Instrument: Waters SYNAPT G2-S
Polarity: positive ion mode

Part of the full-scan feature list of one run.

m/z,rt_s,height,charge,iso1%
130.002,210,1.4e2,-,-
183.109,211,3.4e2,-,-
174.145,211,2.5e2,-,-
192.935,211,2.4e2,-,-
133.060,211,2.0e2,-,-
131.998,211,1.5e2,-,-
195.117,211,7.1e1,-,-
104.002,212,3.6e2,-,-
102.006,212,3.3e2,-,-
114.962,212,1.6e2,-,-
92.960,212,1.3e2,-,-
191.912,212,1.1e2,-,-
190.931,213,2.2e2,-,-
151.918,213,1.8e2,-,-
213.887,213,1.5e2,-,-
70.936,213,1.5e2,-,-
179.913,215,1.1e2,-,-
116.969,216,2.1e2,-,-
214.138,216,2.0e2,-,-
152.974,216,1.4e2,-,-
195.908,217,3.7e2,-,-
429.248,217,3.2e2,-,-
90.971,217,2.0e2,-,-
317.050,217,1.5e2,-,-
177.125,219,2.7e2,-,-
181.929,219,1.8e2,-,-
207.982,219,1.8e2,-,-
94.959,219,1.5e2,-,-
246.860,219,2.4e2,-,-
135.074,219,1.6e2,-,-
114.977,219,1.3e2,-,-
268.910,221,2.4e2,-,-
413.270,221,1.6e2,-,-
136.925,222,2.3e2,-,-
391.269,222,1.7e2,-,-
98.979,222,1.6e2,-,-
209.978,222,1.4e2,-,-
131.998,222,1.3e2,-,-
429.252,222,9.7e1,-,-
93.967,222,9.6e1,-,-
134.937,223,3.3e2,-,-
104.002,223,2.9e2,-,-
284.235,223,2.5e2,-,-
176.980,223,2.0e2,-,-
170.092,223,1.7e2,-,-
293.107,223,1.6e2,-,-
241.882,223,1.3e2,-,-
286.891,223,7.9e1,-,-
86.947,224,1.2e2,-,-
192.142,225,1.3e2,-,-
199.179,225,1.2e2,-,-
272.879,225,8.9e1,-,-
133.059,225,7.4e1,-,-
246.860,225,2.5e2,-,-
178.904,225,1.8e2,-,-
219.932,225,9.7e1,-,-
100.925,227,2.2e2,-,-
163.034,227,1.9e2,-,-
122.054,227,1.8e2,-,-
228.232,227,1.6e2,-,-
213.886,227,1.3e2,-,-
301.076,228,4.0e2,-,-
219.054,228,2.2e2,-,-
112.964,228,9.6e1,-,-
111.085,228,9.5e1,-,-
218.863,228,8.0e1,-,-
142.960,229,2.5e2,-,-
136.926,229,2.1e2,-,-
192.943,229,2.0e2,-,-
279.864,229,1.6e2,-,-
367.270,229,1.4e2,-,-
194.116,230,4.2e2,-,-
114.960,230,2.8e2,-,-
151.917,230,2.4e2,-,-
184.880,230,1.9e2,-,-
191.938,231,3.6e2,-,-
182.959,231,3.6e2,-,-
195.909,231,2.8e2,-,-
383.265,231,2.0e2,-,-
143.955,231,1.8e2,-,-
133.921,231,1.7e2,-,-
155.967,231,7.2e1,-,-
140.961,232,3.6e2,-,-
181.104,232,1.9e2,-,-
124.950,232,1.7e2,-,-
156.958,232,1.5e2,-,-
413.272,232,1.4e2,-,-
172.972,232,1.1e2,-,-
183.108,233,4.2e2,-,-
172.128,233,2.4e2,-,-
118.080,233,2.0e2,-,-
209.924,234,3.3e2,-,-
136.917,234,1.9e2,-,-
94.958,234,1.7e2,-,-
126.981,234,1.4e2,-,-
184.989,234,2.7e2,-,-
197.123,234,1.8e2,-,-
96.965,234,1.2e2,-,-
98.978,234,1.2e2,-,-
191.937,235,4.2e2,-,-
